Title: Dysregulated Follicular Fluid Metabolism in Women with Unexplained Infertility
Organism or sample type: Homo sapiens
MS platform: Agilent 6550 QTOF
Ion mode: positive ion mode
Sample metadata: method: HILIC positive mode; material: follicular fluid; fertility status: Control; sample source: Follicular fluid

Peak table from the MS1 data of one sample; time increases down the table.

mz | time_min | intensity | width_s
222.0768 | 10.87 | 3.4e3 | 224
290.1278 | 10.87 | 3.2e3 | 76
240.0859 | 10.87 | 2.8e3 | 80
367.1664 | 10.87 | 2.5e3 | 54
256.1190 | 10.87 | 2.3e3 | 81
192.0797 | 10.87 | 2.3e3 | 85
290.0690 | 10.87 | 1.9e3 | 44
381.1839 | 10.87 | 1.8e3 | 102
292.0600 | 10.87 | 1.4e3 | 17
190.0699 | 10.87 | 1.2e3 | 25
589.1427 | 10.87 | 1.2e3 | 35
331.1468 | 10.87 | 1.1e3 | 27
346.1395 | 10.97 | 7.6e3 | 50
127.0484 | 10.97 | 6.2e3 | 21
157.0743 | 10.97 | 5.9e3 | 50
298.0498 | 10.97 | 4.8e3 | 17
203.0802 | 10.97 | 4.8e3 | 59
254.1027 | 10.97 | 3.9e3 | 680
424.2255 | 10.97 | 3.6e3 | 421
221.0899 | 10.97 | 3.1e3 | 48
304.1725 | 10.97 | 2.8e3 | 21
157.0949 | 10.97 | 2.6e3 | 575
344.1309 | 10.97 | 2.4e3 | 107
252.0856 | 10.97 | 2.3e3 | 32
206.0657 | 10.97 | 2.2e3 | 54
361.1035 | 10.97 | 1.6e3 | 53
339.1573 | 10.97 | 1.2e3 | 64
570.9037 | 10.97 | 1.2e3 | 112
410.2099 | 10.97 | 1.2e3 | 17
197.1355 | 10.97 | 1.1e3 | 43
417.2119 | 10.97 | 1.1e3 | 140
282.1500 | 10.97 | 1.1e3 | 21
678.4718 | 10.97 | 1.1e3 | 130
293.1841 | 10.97 | 1.1e3 | 41
262.0884 | 11.03 | 2.4e3 | 54
326.1227 | 11.03 | 1.9e3 | 64
201.0493 | 11.03 | 1.9e3 | 17
327.1622 | 11.03 | 1.6e3 | 41
148.0591 | 11.03 | 1.4e3 | 85
202.2253 | 11.03 | 1.2e3 | 55
465.2383 | 11.03 | 1.1e3 | 58
195.0578 | 11.03 | 1.1e3 | 31
245.0903 | 11.10 | 7.4e3 | 48
140.0687 | 11.10 | 4.5e3 | 33
277.1086 | 11.10 | 3.4e3 | 95
162.0716 | 11.10 | 2.6e3 | 27
382.1959 | 11.10 | 2.4e3 | 137
686.7377 | 11.10 | 1.6e3 | 298
440.2211 | 11.10 | 1.3e3 | 21
307.0811 | 11.10 | 1.3e3 | 31
370.1852 | 11.10 | 1.1e3 | 107
381.2116 | 11.10 | 1.1e3 | 40
436.2228 | 11.10 | 1.1e3 | 27
194.9707 | 11.16 | 3.4e3 | 472
224.0896 | 11.16 | 2.9e3 | 59
308.1181 | 11.16 | 2.5e3 | 22
560.1705 | 11.16 | 2.2e3 | 24
588.7629 | 11.16 | 1.8e3 | 338
150.0568 | 11.16 | 1.7e3 | 19
182.0425 | 11.16 | 1.6e3 | 24
137.0673 | 11.16 | 1.2e3 | 37
211.1492 | 11.16 | 1.1e3 | 37
294.1001 | 11.27 | 3.9e3 | 27
614.7522 | 11.27 | 1.5e3 | 213
472.8133 | 11.27 | 1.4e3 | 171
449.2425 | 11.27 | 8.8e2 | 46
447.2224 | 11.27 | 8.7e2 | 55
136.0598 | 11.33 | 3.2e3 | 238
566.7810 | 11.33 | 1.6e3 | 281
160.1309 | 11.33 | 1.3e3 | 137
234.9052 | 11.42 | 2.1e3 | 353
460.8245 | 11.42 | 1.7e3 | 200
451.2521 | 11.42 | 1.2e3 | 62
474.2335 | 11.42 | 1.1e3 | 98
412.2236 | 11.42 | 1.1e3 | 32
570.4520 | 11.42 | 1.0e3 | 45
556.8119 | 11.42 | 9.3e2 | 18
216.0845 | 11.49 | 7.7e3 | 23
132.0637 | 11.49 | 6.3e3 | 23
292.9467 | 11.49 | 5.2e3 | 473
327.1559 | 11.49 | 2.1e3 | 115
348.9995 | 11.49 | 1.5e3 | 390
143.0626 | 11.49 | 1.3e3 | 55
600.7808 | 11.49 | 1.2e3 | 103
142.0937 | 11.49 | 1.1e3 | 34
231.0786 | 11.49 | 1.1e3 | 28
516.7764 | 11.49 | 9.1e2 | 31
290.1569 | 11.57 | 7.7e3 | 31
391.1675 | 11.57 | 5.2e3 | 22
450.9465 | 11.57 | 1.5e3 | 382
268.1122 | 11.57 | 1.4e3 | 64
238.0683 | 11.57 | 9.4e2 | 38
526.4266 | 11.57 | 9.2e2 | 45
201.0415 | 11.64 | 1.6e3 | 306
592.7700 | 11.64 | 1.0e3 | 62
477.2540 | 11.64 | 9.3e2 | 23
376.0980 | 11.73 | 1.9e3 | 22
546.3941 | 11.73 | 1.2e3 | 64
440.2205 | 11.73 | 1.2e3 | 40
186.0724 | 11.73 | 1.2e3 | 41
